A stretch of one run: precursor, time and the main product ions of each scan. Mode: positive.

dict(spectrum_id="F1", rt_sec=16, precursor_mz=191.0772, productMz=[122.9270, 124.9223, 131.0903, 134.0172, 147.0014, 167.9595, 173.0293, 174.0158, 174.9958, 191.0769], RelativeIntensity=[7, 1, 2, 2, 1, 2, 2, 4, 5, 100])

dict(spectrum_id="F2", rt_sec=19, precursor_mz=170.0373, productMz=[124.0877, 128.0134, 149.0133, 151.0495, 152.0277, 152.0715, 153.0334, 170.0351], RelativeIntensity=[1, 1, 1, 12, 39, 3, 1, 100])

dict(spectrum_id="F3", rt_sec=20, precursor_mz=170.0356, productMz=[84.9546, 86.9539, 91.1224, 109.0771, 111.0878, 120.9781, 125.0749, 125.9718, 141.0618, 151.0444, 152.0309, 153.0354, 154.0424, 160.0479, 161.0755, 161.0948, 165.0253, 170.0349], RelativeIntensity=[2, 2, 2, 2, 2, 2, 3, 2, 2, 4, 35, 2, 2, 2, 2, 3, 3, 100])

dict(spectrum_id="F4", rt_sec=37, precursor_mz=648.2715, productMz=[86.0958, 132.1020, 133.1062, 148.0617, 241.0835, 259.0930, 260.0969, 261.0964, 390.1869, 391.1869, 517.1779, 518.1824], RelativeIntensity=[9, 100, 10, 5, 17, 94, 12, 3, 78, 10, 22, 6])

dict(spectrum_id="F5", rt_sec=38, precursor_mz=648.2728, productMz=[86.0960, 132.1021, 133.1053, 148.0617, 241.0842, 259.0936, 260.0963, 390.1877, 391.1886, 517.1785, 518.1827], RelativeIntensity=[7, 100, 6, 6, 12, 79, 7, 62, 11, 18, 4])

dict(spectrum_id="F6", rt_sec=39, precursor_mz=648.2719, productMz=[86.0971, 130.0498, 132.1022, 133.1068, 148.0615, 241.0811, 259.0932, 260.0973, 390.1860, 391.1908, 517.1749, 518.1844], RelativeIntensity=[12, 5, 100, 7, 5, 13, 79, 12, 67, 9, 25, 5])

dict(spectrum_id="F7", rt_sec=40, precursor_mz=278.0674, productMz=[84.0432, 130.0495, 132.1012, 139.9972, 148.0595, 213.0937, 235.0415, 241.0842, 242.0879, 253.0495, 255.0598, 258.1587, 259.0924, 260.0982, 261.1048, 271.0606, 276.1555, 278.0679], RelativeIntensity=[26, 27, 19, 19, 32, 17, 18, 44, 15, 19, 13, 11, 100, 23, 13, 25, 15, 21])

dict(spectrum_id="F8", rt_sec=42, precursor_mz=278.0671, productMz=[84.0441, 86.0965, 130.0479, 132.1007, 148.0597, 157.0911, 158.0117, 158.1057, 204.0220, 213.0912, 230.1362, 241.0868, 253.0504, 259.0957, 260.1035, 269.0509, 271.0615, 278.0708], RelativeIntensity=[25, 24, 39, 32, 54, 16, 20, 17, 14, 15, 15, 41, 40, 100, 38, 22, 50, 36])

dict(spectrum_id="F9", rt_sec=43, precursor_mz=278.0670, productMz=[84.0449, 129.1022, 130.0488, 132.0999, 148.0615, 195.0767, 213.0909, 235.0432, 241.0817, 253.0499, 259.0937, 259.1447, 260.0970, 261.0904, 269.0503, 271.0602, 276.1482, 278.0651], RelativeIntensity=[56, 23, 39, 21, 35, 10, 12, 10, 24, 32, 100, 8, 17, 13, 17, 24, 18, 26])

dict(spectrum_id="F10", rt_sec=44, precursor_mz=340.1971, productMz=[86.0974, 124.0085, 132.1025, 133.1062, 140.0024, 211.0402, 235.0404, 243.0320, 244.1344, 253.0504, 255.1523, 259.1042, 269.0442, 271.0615, 297.0448, 315.0489, 316.0561, 333.0615], RelativeIntensity=[13, 6, 100, 22, 9, 6, 9, 6, 7, 27, 6, 6, 8, 22, 7, 51, 14, 31])

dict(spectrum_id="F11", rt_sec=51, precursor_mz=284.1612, productMz=[109.1040, 110.0679, 120.0168, 123.0510, 136.0757, 150.0688, 151.0606, 181.0974, 187.1070, 188.0692, 188.1105, 190.0642, 192.0832, 260.9912, 265.2515, 268.0260, 274.1094, 284.1600], RelativeIntensity=[5, 5, 4, 4, 16, 5, 9, 6, 34, 13, 5, 4, 5, 4, 5, 10, 4, 100])

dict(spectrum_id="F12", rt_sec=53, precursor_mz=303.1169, productMz=[116.0709, 133.0607, 143.1189, 148.0604, 159.0759, 169.0611, 172.0537, 173.1313, 174.0697, 175.0742, 186.0908, 187.0707, 187.1050, 215.1017, 261.1052, 286.1371, 301.1457, 303.1178], RelativeIntensity=[85, 7, 10, 8, 18, 7, 9, 7, 100, 8, 14, 16, 15, 9, 8, 7, 10, 61])

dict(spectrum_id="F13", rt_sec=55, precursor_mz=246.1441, productMz=[84.0810, 86.0970, 101.0697, 116.0696, 118.0853, 129.0656, 129.1022, 130.0884, 133.0599, 147.1113, 157.0977, 158.0822, 175.1160, 183.1238, 228.1032, 228.1298, 229.1560, 246.1420], RelativeIntensity=[55, 65, 26, 27, 91, 84, 74, 51, 33, 24, 63, 30, 28, 32, 24, 43, 23, 100])

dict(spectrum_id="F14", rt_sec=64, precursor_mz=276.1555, productMz=[86.0968, 106.0502, 113.0717, 118.0849, 120.0644, 131.0829, 143.1186, 144.1082, 150.0624, 159.0770, 160.0814, 161.0732, 171.1130, 172.1114, 189.0714, 219.1349, 258.1437, 259.1265], RelativeIntensity=[31, 10, 27, 29, 10, 41, 54, 11, 10, 100, 9, 15, 48, 13, 11, 15, 38, 10])

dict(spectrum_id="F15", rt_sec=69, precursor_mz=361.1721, productMz=[116.0719, 133.0621, 157.0543, 175.1035, 187.1060, 188.0678, 195.1125, 198.0465, 215.1024, 216.0994, 227.0634, 229.1159, 244.0902, 284.1291, 343.1550, 344.1596, 359.2039, 361.1730], RelativeIntensity=[12, 48, 12, 15, 47, 82, 12, 11, 19, 28, 12, 30, 55, 14, 14, 12, 37, 100])

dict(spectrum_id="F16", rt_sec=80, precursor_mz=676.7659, productMz=[103.0414, 121.0276, 138.0575, 166.0878, 167.0352, 178.0519, 179.0367, 186.0791, 197.0456, 204.0843, 215.0574, 217.1177, 256.0839, 274.0928, 292.1034, 293.1091, 405.1980, 608.2836], RelativeIntensity=[7, 6, 6, 6, 11, 6, 10, 8, 10, 16, 7, 53, 9, 100, 45, 9, 11, 9])

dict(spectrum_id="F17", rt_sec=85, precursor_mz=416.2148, productMz=[128.0782, 136.0807, 137.0463, 159.9724, 166.0821, 173.0603, 175.1178, 176.0409, 203.1035, 210.1261, 217.1230, 217.1507, 253.1138, 261.0786, 280.0827, 333.0826, 414.1991, 416.2184], RelativeIntensity=[13, 13, 65, 14, 27, 18, 18, 14, 100, 15, 23, 13, 18, 13, 15, 14, 28, 83])

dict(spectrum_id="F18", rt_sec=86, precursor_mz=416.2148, productMz=[120.0814, 129.1017, 134.0510, 137.0464, 166.0878, 167.0860, 187.1076, 203.1034, 204.0993, 209.0863, 217.1174, 227.1087, 229.1229, 245.1165, 398.1896, 414.1570, 414.2476, 416.2124], RelativeIntensity=[12, 11, 13, 39, 23, 12, 28, 73, 14, 11, 12, 11, 13, 13, 15, 11, 11, 100])

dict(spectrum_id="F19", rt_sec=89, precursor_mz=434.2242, productMz=[116.0581, 184.1033, 187.0712, 189.0859, 197.0998, 200.0725, 214.1075, 217.1577, 232.1161, 272.1741, 274.0980, 339.1533, 398.2075, 407.1201, 417.2013, 432.2129, 432.2496, 434.2258], RelativeIntensity=[6, 5, 6, 5, 6, 6, 12, 8, 6, 11, 6, 10, 6, 5, 5, 14, 14, 100])

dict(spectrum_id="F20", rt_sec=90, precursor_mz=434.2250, productMz=[102.0607, 120.0785, 129.1014, 145.0631, 157.0935, 182.0822, 201.1259, 217.1545, 219.0942, 219.1330, 272.0650, 286.1435, 314.1801, 315.1690, 417.1959, 432.2115, 432.2404, 434.2258], RelativeIntensity=[7, 15, 11, 10, 8, 7, 8, 43, 8, 11, 7, 11, 8, 11, 8, 31, 39, 100])

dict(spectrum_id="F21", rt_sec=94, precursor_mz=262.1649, productMz=[84.0794, 85.0281, 86.0946, 104.0535, 113.0704, 129.0667, 129.1015, 130.0862, 145.0495, 147.1122, 161.0756, 172.0462, 186.0854, 208.1131, 232.1217, 243.1496, 244.1344, 258.1483], RelativeIntensity=[22, 57, 22, 32, 53, 18, 70, 39, 36, 60, 100, 20, 20, 17, 21, 31, 23, 29])

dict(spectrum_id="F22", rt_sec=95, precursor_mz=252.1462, productMz=[84.0445, 84.0783, 86.0961, 110.0728, 120.0789, 129.1021, 130.0888, 147.1136, 154.0948, 156.0759, 166.0722, 181.0608, 193.0989, 195.0858, 195.1349, 226.1214, 240.1485, 252.1462], RelativeIntensity=[18, 22, 69, 16, 7, 24, 15, 20, 7, 7, 8, 8, 22, 8, 7, 9, 7, 100])

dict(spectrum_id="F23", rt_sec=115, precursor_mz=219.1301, productMz=[84.0801, 86.0966, 98.0972, 110.0715, 132.1032, 138.0664, 143.1194, 156.0768, 157.1333, 158.1371, 166.0648, 172.1341, 175.1187, 177.1077, 185.1304, 186.1297, 207.1229, 219.1339], RelativeIntensity=[5, 51, 5, 27, 5, 10, 10, 100, 85, 9, 8, 4, 5, 5, 24, 5, 7, 18])

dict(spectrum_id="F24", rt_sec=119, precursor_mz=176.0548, productMz=[75.0253, 87.0259, 103.0545, 114.0387, 115.0214, 115.0558, 116.0681, 117.0585, 130.0653, 132.0802, 136.0579, 147.0910, 153.0528, 158.0589, 159.0600, 160.0429, 164.0496, 173.0518], RelativeIntensity=[18, 50, 13, 13, 26, 13, 13, 26, 46, 100, 67, 17, 51, 29, 35, 75, 14, 13])

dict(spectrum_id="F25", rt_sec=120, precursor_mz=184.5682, productMz=[87.0261, 99.0438, 106.0649, 114.0376, 115.0213, 118.0653, 130.0656, 132.0805, 136.0581, 146.0606, 147.0916, 153.0522, 159.0612, 160.0432, 161.0457, 164.0707, 175.0870, 176.0552], RelativeIntensity=[19, 6, 20, 18, 17, 8, 9, 23, 19, 6, 12, 22, 14, 100, 6, 12, 50, 23])

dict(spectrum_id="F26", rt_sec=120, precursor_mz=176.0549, productMz=[75.0274, 99.0452, 106.0648, 115.0194, 115.0546, 117.0555, 118.0408, 122.0641, 130.0666, 132.0807, 133.0305, 133.0842, 134.0595, 136.0570, 147.0966, 153.0519, 158.0593, 160.0435], RelativeIntensity=[30, 26, 16, 23, 24, 20, 26, 15, 27, 100, 17, 22, 23, 49, 16, 46, 46, 45])

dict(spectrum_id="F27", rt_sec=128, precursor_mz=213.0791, productMz=[86.0955, 87.0255, 106.0655, 114.0368, 115.0211, 132.0820, 144.0789, 157.0769, 160.0440, 163.0855, 173.0715, 175.0865, 187.0849, 190.0766, 191.0849, 196.0876, 201.0668, 209.0936], RelativeIntensity=[19, 16, 75, 21, 21, 10, 13, 15, 100, 42, 14, 14, 10, 25, 26, 12, 12, 12])

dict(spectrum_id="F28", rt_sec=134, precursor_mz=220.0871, productMz=[87.0262, 106.0655, 114.0379, 115.0214, 132.0808, 133.0302, 157.0760, 160.0427, 173.0842, 175.0890, 177.1040, 192.0658, 197.0855, 201.0679, 203.0956, 205.0958, 209.0935, 220.0872], RelativeIntensity=[36, 67, 21, 36, 16, 21, 26, 100, 16, 34, 45, 13, 16, 13, 13, 17, 32, 19])

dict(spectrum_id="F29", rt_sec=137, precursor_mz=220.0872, productMz=[87.0265, 106.0649, 114.0366, 115.0214, 130.0655, 132.0808, 133.0322, 157.0764, 160.0438, 175.0880, 177.1031, 192.0653, 192.1126, 197.0847, 203.0925, 205.0975, 209.0925, 220.0853], RelativeIntensity=[34, 64, 9, 34, 8, 9, 10, 20, 100, 14, 60, 11, 14, 14, 17, 23, 23, 17])

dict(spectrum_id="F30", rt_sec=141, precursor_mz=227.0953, productMz=[84.0423, 86.0938, 87.0273, 106.0655, 115.0213, 129.1013, 130.0506, 132.0828, 133.0323, 143.1223, 161.0831, 164.0530, 175.0851, 181.0931, 192.1163, 204.0901, 210.1046, 227.0952], RelativeIntensity=[28, 21, 39, 45, 97, 30, 36, 43, 45, 19, 21, 26, 29, 19, 42, 47, 24, 100])

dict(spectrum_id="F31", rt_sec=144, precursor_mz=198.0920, productMz=[87.0271, 88.0298, 91.0554, 106.0649, 110.0720, 115.0222, 120.0824, 131.0609, 132.0772, 133.0282, 134.0616, 157.0761, 158.9621, 160.0458, 175.0901, 177.1043, 192.1201, 198.0942], RelativeIntensity=[27, 13, 12, 100, 19, 39, 11, 16, 19, 16, 14, 37, 18, 13, 26, 44, 16, 30])

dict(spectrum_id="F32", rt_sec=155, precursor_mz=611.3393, productMz=[136.0778, 143.1176, 169.0983, 181.0982, 199.1099, 201.1254, 209.0920, 215.1405, 216.1458, 252.1341, 275.0726, 280.1321, 298.1405, 351.2035, 397.2091, 608.2947, 609.2857, 611.3393], RelativeIntensity=[6, 11, 9, 6, 8, 7, 15, 41, 6, 15, 5, 9, 18, 15, 22, 7, 7, 100])

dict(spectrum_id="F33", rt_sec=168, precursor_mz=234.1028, productMz=[84.0844, 87.0249, 106.0653, 110.0714, 114.0366, 115.0212, 132.0803, 157.0771, 159.0905, 160.0427, 164.0656, 175.0925, 192.0652, 192.1121, 205.1341, 209.0931, 216.1039, 234.1035], RelativeIntensity=[19, 31, 64, 17, 36, 22, 31, 44, 26, 100, 27, 25, 20, 30, 72, 48, 35, 18])

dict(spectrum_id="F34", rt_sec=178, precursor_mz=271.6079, productMz=[106.0675, 114.0376, 116.0688, 118.0638, 120.0791, 129.1034, 146.0602, 148.0768, 156.0746, 157.0744, 159.0909, 160.0436, 161.0461, 163.0820, 191.0846, 193.0966, 255.1059, 264.1601], RelativeIntensity=[62, 20, 23, 13, 18, 12, 11, 26, 15, 8, 11, 100, 13, 9, 8, 24, 8, 10])

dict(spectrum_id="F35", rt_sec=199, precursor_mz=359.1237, productMz=[86.0961, 87.0264, 106.0654, 114.0369, 115.0219, 160.0432, 161.0465, 162.0388, 173.0707, 174.0583, 199.1812, 201.0670, 227.1770, 245.1862, 259.0736, 324.1380, 333.0902, 337.1288], RelativeIntensity=[20, 6, 31, 11, 5, 100, 8, 6, 5, 9, 19, 6, 22, 6, 6, 22, 17, 7])

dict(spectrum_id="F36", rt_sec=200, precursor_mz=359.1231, productMz=[86.0967, 87.0257, 106.0648, 114.0371, 115.0208, 160.0429, 161.0453, 174.0586, 191.0840, 199.1808, 201.0670, 227.1770, 307.1081, 324.1376, 325.1413, 333.0909, 334.0942, 337.1284], RelativeIntensity=[8, 6, 29, 11, 7, 100, 9, 8, 10, 7, 7, 9, 6, 31, 5, 22, 6, 12])

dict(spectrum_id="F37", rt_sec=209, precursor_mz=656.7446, productMz=[174.0586, 191.0876, 227.1439, 319.2413, 324.1381, 333.0918, 337.2505, 338.2609, 460.2521, 462.2671, 463.2709, 478.2605, 480.2773, 481.2816, 496.2673, 498.2894, 499.2907, 514.2112], RelativeIntensity=[17, 11, 11, 13, 33, 18, 29, 11, 12, 100, 24, 17, 51, 16, 12, 37, 11, 15])

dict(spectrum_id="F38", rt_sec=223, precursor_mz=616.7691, productMz=[106.0653, 126.0223, 160.0417, 191.0842, 307.1117, 324.1370, 333.0899, 334.1144, 337.2534, 355.2622, 462.2690, 463.2683, 480.2778, 481.2803, 482.2812, 498.2872, 514.2102, 524.1903], RelativeIntensity=[11, 30, 9, 14, 9, 35, 12, 9, 14, 16, 52, 10, 100, 31, 9, 22, 19, 10])

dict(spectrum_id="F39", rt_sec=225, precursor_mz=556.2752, productMz=[120.0805, 126.0213, 199.1507, 208.0673, 213.1227, 217.1205, 229.1552, 337.2533, 355.2664, 462.2684, 463.2657, 480.2790, 481.2779, 498.2878, 499.2961, 516.2990, 536.2407, 554.2397], RelativeIntensity=[10, 33, 16, 16, 11, 10, 15, 40, 11, 83, 22, 100, 24, 79, 14, 13, 22, 47])

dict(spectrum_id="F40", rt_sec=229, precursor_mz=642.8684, productMz=[86.0967, 126.0206, 157.0974, 159.0871, 215.1418, 254.1169, 295.1465, 310.1951, 343.1671, 425.2161, 457.2413, 462.2665, 480.2729, 523.2741, 551.2028, 554.2396, 641.3531, 642.8699], RelativeIntensity=[17, 21, 15, 15, 32, 22, 18, 15, 18, 16, 19, 31, 26, 15, 17, 17, 25, 100])

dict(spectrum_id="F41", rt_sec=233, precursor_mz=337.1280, productMz=[87.0278, 106.0652, 114.0378, 118.0684, 128.0533, 130.0645, 160.0439, 161.0456, 174.0591, 189.0727, 191.0829, 201.0651, 254.0863, 259.0714, 324.1378, 325.1507, 333.0898, 337.1295], RelativeIntensity=[8, 42, 10, 7, 11, 8, 100, 9, 9, 7, 10, 10, 9, 11, 28, 8, 27, 21])

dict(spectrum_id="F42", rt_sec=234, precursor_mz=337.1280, productMz=[86.0958, 87.0255, 106.0651, 114.0379, 115.0211, 128.0529, 134.0617, 160.0430, 161.0447, 174.0589, 191.0862, 201.0685, 306.1173, 307.1103, 324.1374, 333.0909, 334.1006, 337.1326], RelativeIntensity=[7, 9, 27, 7, 15, 10, 9, 100, 6, 15, 6, 6, 10, 7, 36, 23, 6, 20])

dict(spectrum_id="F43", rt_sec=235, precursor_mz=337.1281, productMz=[115.0169, 120.0809, 128.0570, 153.0662, 160.0454, 174.0595, 175.0848, 189.0642, 191.0803, 252.1128, 278.1276, 290.2165, 321.1737, 324.1349, 328.1054, 333.0940, 335.2194, 337.1264], RelativeIntensity=[22, 22, 16, 16, 100, 45, 27, 29, 17, 16, 17, 25, 22, 41, 34, 24, 18, 29])

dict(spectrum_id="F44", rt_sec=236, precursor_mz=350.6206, productMz=[79.0549, 106.0646, 114.0371, 118.0640, 146.0613, 160.0435, 161.0467, 162.0380, 173.0690, 189.0706, 201.0636, 213.0656, 239.1738, 241.0592, 313.1732, 331.1890, 333.0917, 334.1003], RelativeIntensity=[3, 40, 17, 4, 4, 100, 7, 6, 5, 3, 6, 4, 3, 4, 3, 4, 11, 4])

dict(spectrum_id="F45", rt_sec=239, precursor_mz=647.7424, productMz=[106.0664, 126.0229, 160.0421, 259.0764, 337.2527, 338.2570, 381.1546, 462.2658, 463.2710, 480.2755, 481.2819, 498.2881, 516.1873, 533.1921, 534.1959, 540.1962, 551.1960, 552.2018], RelativeIntensity=[31, 28, 100, 22, 57, 22, 24, 92, 46, 90, 21, 51, 19, 36, 24, 58, 80, 47])

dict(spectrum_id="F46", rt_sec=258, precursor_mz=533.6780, productMz=[106.0649, 126.0215, 160.0426, 174.0574, 186.0768, 191.0836, 201.0662, 213.1228, 324.1414, 333.0911, 432.1675, 432.6635, 462.2682, 480.2799, 498.2848, 511.6851, 512.1866, 516.2884], RelativeIntensity=[30, 20, 100, 15, 10, 9, 14, 13, 15, 28, 17, 9, 25, 15, 15, 38, 14, 19])

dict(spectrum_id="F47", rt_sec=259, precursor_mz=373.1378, productMz=[89.0586, 106.0654, 114.0348, 115.0218, 130.0488, 160.0433, 162.0384, 173.0700, 191.0808, 201.0653, 213.1656, 217.0606, 237.1242, 241.0630, 289.0981, 333.0910, 334.0905, 350.1284], RelativeIntensity=[7, 33, 7, 9, 11, 100, 9, 6, 6, 26, 6, 10, 15, 8, 7, 25, 6, 13])

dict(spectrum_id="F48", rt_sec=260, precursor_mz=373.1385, productMz=[86.0951, 87.0271, 106.0643, 114.0380, 130.0680, 146.0611, 157.0755, 160.0425, 164.0382, 173.0688, 201.0656, 263.1111, 287.0953, 289.1022, 324.1368, 333.0931, 350.1189, 373.1344], RelativeIntensity=[7, 6, 24, 24, 5, 8, 6, 100, 7, 11, 14, 8, 6, 7, 5, 29, 11, 8])

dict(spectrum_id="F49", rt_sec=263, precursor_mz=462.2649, productMz=[99.0830, 126.0199, 133.1003, 157.0997, 161.1356, 183.1180, 185.1372, 189.0896, 213.1636, 215.1109, 225.1667, 227.1391, 319.2419, 337.2432, 338.2513, 442.2812, 445.2943, 460.2518], RelativeIntensity=[44, 70, 50, 45, 41, 55, 43, 43, 100, 48, 46, 69, 82, 64, 66, 62, 48, 48])

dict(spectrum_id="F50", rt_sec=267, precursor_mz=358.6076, productMz=[87.0258, 105.0331, 106.0657, 111.0962, 114.0370, 160.0428, 161.0438, 162.0357, 174.0580, 192.0892, 295.1056, 307.1093, 324.1385, 325.1349, 333.0880, 334.0948, 349.0857, 356.2460], RelativeIntensity=[4, 8, 18, 4, 16, 100, 7, 4, 7, 4, 4, 5, 12, 4, 14, 6, 7, 3])

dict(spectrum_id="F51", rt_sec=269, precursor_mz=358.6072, productMz=[105.0321, 106.0661, 114.0373, 115.0225, 128.0548, 160.0423, 161.0455, 162.0409, 174.0598, 191.0841, 201.0639, 280.1355, 295.1087, 303.0834, 324.1382, 325.1404, 333.0886, 349.0789], RelativeIntensity=[9, 5, 8, 6, 4, 100, 12, 9, 9, 4, 4, 4, 6, 6, 22, 5, 6, 8])

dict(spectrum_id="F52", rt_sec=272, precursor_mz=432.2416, productMz=[80.0544, 89.0595, 102.0683, 124.0814, 126.0211, 133.0863, 139.1146, 146.0958, 155.1017, 160.0438, 177.1132, 221.1396, 311.2239, 324.1364, 368.1294, 395.2969, 413.3026, 416.2473], RelativeIntensity=[36, 100, 20, 40, 12, 75, 20, 24, 16, 17, 34, 22, 14, 12, 15, 14, 21, 21])

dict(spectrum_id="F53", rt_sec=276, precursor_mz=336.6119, productMz=[77.0366, 105.0346, 106.0637, 114.0363, 128.0463, 147.0892, 157.0749, 160.0445, 174.0603, 175.0907, 191.0910, 203.1224, 249.0490, 281.2243, 289.2252, 299.2401, 319.2459, 324.1370], RelativeIntensity=[7, 14, 30, 20, 8, 9, 7, 100, 26, 7, 7, 7, 6, 7, 6, 15, 9, 24])

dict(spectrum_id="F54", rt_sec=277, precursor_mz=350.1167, productMz=[87.0268, 106.0677, 114.0366, 126.0226, 141.0794, 160.0444, 165.0966, 173.0702, 217.0645, 259.0691, 303.2002, 324.1477, 333.0871, 333.2070, 334.0918, 334.1154, 348.2840, 350.1130], RelativeIntensity=[19, 31, 26, 27, 16, 100, 18, 17, 25, 23, 18, 17, 53, 17, 15, 16, 15, 54])

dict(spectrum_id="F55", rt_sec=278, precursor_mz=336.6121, productMz=[105.0332, 106.0655, 110.0716, 114.0384, 128.0529, 160.0434, 162.0385, 174.0571, 175.0895, 191.0696, 191.0850, 225.1013, 271.2043, 281.2271, 299.2421, 307.1118, 324.1352, 325.1407], RelativeIntensity=[46, 14, 8, 19, 8, 100, 13, 31, 10, 8, 9, 7, 9, 9, 14, 8, 26, 10])

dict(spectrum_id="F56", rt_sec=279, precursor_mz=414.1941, productMz=[107.0823, 120.0138, 121.1013, 130.0490, 149.0963, 153.0526, 160.0435, 162.0220, 164.0357, 173.1306, 177.0930, 178.0970, 180.0295, 195.1031, 196.1062, 251.1614, 359.2237, 397.3073], RelativeIntensity=[7, 7, 15, 17, 9, 12, 12, 28, 7, 8, 55, 17, 13, 100, 9, 9, 7, 9])

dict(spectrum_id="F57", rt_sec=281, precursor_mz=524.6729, productMz=[106.0662, 114.0369, 143.0608, 160.0435, 161.0479, 174.0585, 177.1081, 189.0678, 191.0854, 201.0666, 213.0677, 217.0614, 304.1092, 305.1146, 333.0904, 350.1172, 522.1815, 524.6713], RelativeIntensity=[18, 13, 7, 100, 13, 18, 8, 10, 19, 9, 7, 14, 40, 8, 16, 10, 43, 9])

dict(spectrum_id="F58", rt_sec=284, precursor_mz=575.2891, productMz=[116.0721, 120.0803, 122.0268, 149.0990, 160.0423, 161.1341, 188.1102, 213.1234, 214.1254, 217.1309, 245.1269, 360.1916, 460.2221, 462.2669, 572.2217, 573.2665, 573.3145, 575.2858], RelativeIntensity=[5, 17, 4, 5, 14, 5, 4, 100, 14, 6, 5, 31, 4, 5, 6, 6, 5, 8])

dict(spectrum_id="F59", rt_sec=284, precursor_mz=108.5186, productMz=[96.0029, 96.0116, 99.0131], RelativeIntensity=[72, 100, 78])

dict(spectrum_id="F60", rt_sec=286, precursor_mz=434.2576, productMz=[114.0398, 120.0788, 126.0201, 146.0245, 146.0948, 156.0731, 159.1192, 177.1310, 221.1548, 277.2163, 293.2059, 295.2253, 396.3020, 414.2391, 416.2471, 417.2501, 432.2424, 434.2602], RelativeIntensity=[18, 22, 33, 27, 16, 17, 29, 23, 16, 45, 20, 64, 17, 19, 61, 24, 48, 100])

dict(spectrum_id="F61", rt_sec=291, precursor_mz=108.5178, productMz=[87.0058, 96.0076, 99.9464], RelativeIntensity=[100, 92, 23])

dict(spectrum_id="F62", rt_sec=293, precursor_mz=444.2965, productMz=[86.0947, 95.0857, 119.0856, 125.0588, 130.0523, 160.0411, 164.0359, 171.1108, 183.1079, 204.0900, 213.1241, 217.1327, 263.1598, 267.1918, 295.1719, 426.2480, 427.2827, 444.2973], RelativeIntensity=[39, 31, 26, 35, 38, 26, 28, 35, 26, 38, 23, 28, 35, 30, 25, 26, 42, 100])

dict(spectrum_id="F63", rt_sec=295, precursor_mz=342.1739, productMz=[95.0852, 119.0839, 120.0833, 121.0996, 129.0640, 147.0410, 167.0962, 176.1473, 212.1415, 223.1663, 238.1812, 261.2167, 305.1812, 305.2120, 307.1571, 325.2018, 329.0945, 342.1725], RelativeIntensity=[23, 16, 17, 17, 18, 18, 18, 17, 17, 15, 50, 16, 54, 21, 17, 29, 17, 100])

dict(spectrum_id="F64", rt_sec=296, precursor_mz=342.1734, productMz=[117.0701, 151.0204, 159.1148, 173.1196, 185.0654, 221.1640, 235.1169, 237.1334, 253.1257, 271.1699, 305.2056, 307.1815, 323.1834, 325.1591, 325.2010, 326.1920, 340.1790, 342.1776], RelativeIntensity=[35, 52, 34, 42, 30, 38, 51, 67, 67, 57, 34, 53, 50, 67, 90, 33, 51, 100])

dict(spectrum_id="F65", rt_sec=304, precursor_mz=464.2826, productMz=[86.0973, 119.0900, 126.0245, 135.1178, 160.0401, 161.1328, 171.1193, 177.1319, 221.1550, 229.1111, 234.1493, 381.2728, 429.2935, 444.2918, 445.2950, 447.3145, 462.3014, 464.2768], RelativeIntensity=[31, 26, 16, 21, 20, 19, 16, 28, 17, 15, 15, 16, 20, 19, 28, 21, 18, 100])

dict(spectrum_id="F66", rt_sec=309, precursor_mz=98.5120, productMz=[77.9960, 86.0048, 87.0019, 90.9459, 95.0100, 96.0094, 97.0106], RelativeIntensity=[81, 36, 59, 23, 45, 100, 97])

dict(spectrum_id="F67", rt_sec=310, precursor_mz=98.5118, productMz=[78.0017, 87.0029, 90.9470, 96.0096], RelativeIntensity=[32, 46, 14, 100])

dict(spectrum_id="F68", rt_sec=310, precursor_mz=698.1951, productMz=[106.0649, 114.0372, 160.0438, 161.0426, 162.0417, 174.0569, 189.0705, 192.0477, 295.1053, 296.1078, 323.1042, 350.1172, 351.1177, 380.1234, 539.1611, 540.1647, 696.3458, 698.1905], RelativeIntensity=[43, 14, 100, 7, 7, 10, 10, 8, 19, 8, 11, 13, 9, 22, 46, 22, 10, 31])

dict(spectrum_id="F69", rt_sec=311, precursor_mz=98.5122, productMz=[87.0055, 95.0120, 96.0082, 97.0062], RelativeIntensity=[28, 22, 100, 24])

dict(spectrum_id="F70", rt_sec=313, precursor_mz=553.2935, productMz=[81.0668, 85.0287, 116.0729, 117.0722, 119.0873, 121.1032, 130.0886, 144.1020, 157.0518, 159.1184, 160.0432, 164.0360, 331.1873, 457.3322, 520.3054, 538.3202, 551.3015, 553.2931], RelativeIntensity=[1, 5, 1, 2, 2, 2, 2, 4, 1, 3, 2, 2, 5, 2, 3, 2, 2, 100])

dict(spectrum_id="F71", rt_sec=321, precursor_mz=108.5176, productMz=[77.9976, 87.0041, 95.0117, 96.0084, 97.0089, 99.0154], RelativeIntensity=[10, 100, 30, 62, 13, 14])

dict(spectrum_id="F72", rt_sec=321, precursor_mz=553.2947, productMz=[85.0278, 120.0808, 126.0227, 130.0481, 130.0832, 135.1177, 144.1024, 149.1307, 169.1046, 215.1462, 282.1330, 309.1219, 331.1881, 424.1378, 502.2920, 550.3079, 551.3141, 553.2936], RelativeIntensity=[14, 5, 5, 5, 5, 4, 6, 3, 3, 3, 5, 3, 5, 4, 4, 4, 8, 100])

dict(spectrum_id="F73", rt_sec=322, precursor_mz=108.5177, productMz=[77.9987, 87.0059, 90.9450, 96.0095, 99.0166, 106.0168], RelativeIntensity=[14, 81, 24, 100, 27, 19])

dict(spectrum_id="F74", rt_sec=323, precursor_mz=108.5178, productMz=[87.0042, 105.0159], RelativeIntensity=[100, 33])

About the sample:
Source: Mus musculus
Mass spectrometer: maXis
Preparation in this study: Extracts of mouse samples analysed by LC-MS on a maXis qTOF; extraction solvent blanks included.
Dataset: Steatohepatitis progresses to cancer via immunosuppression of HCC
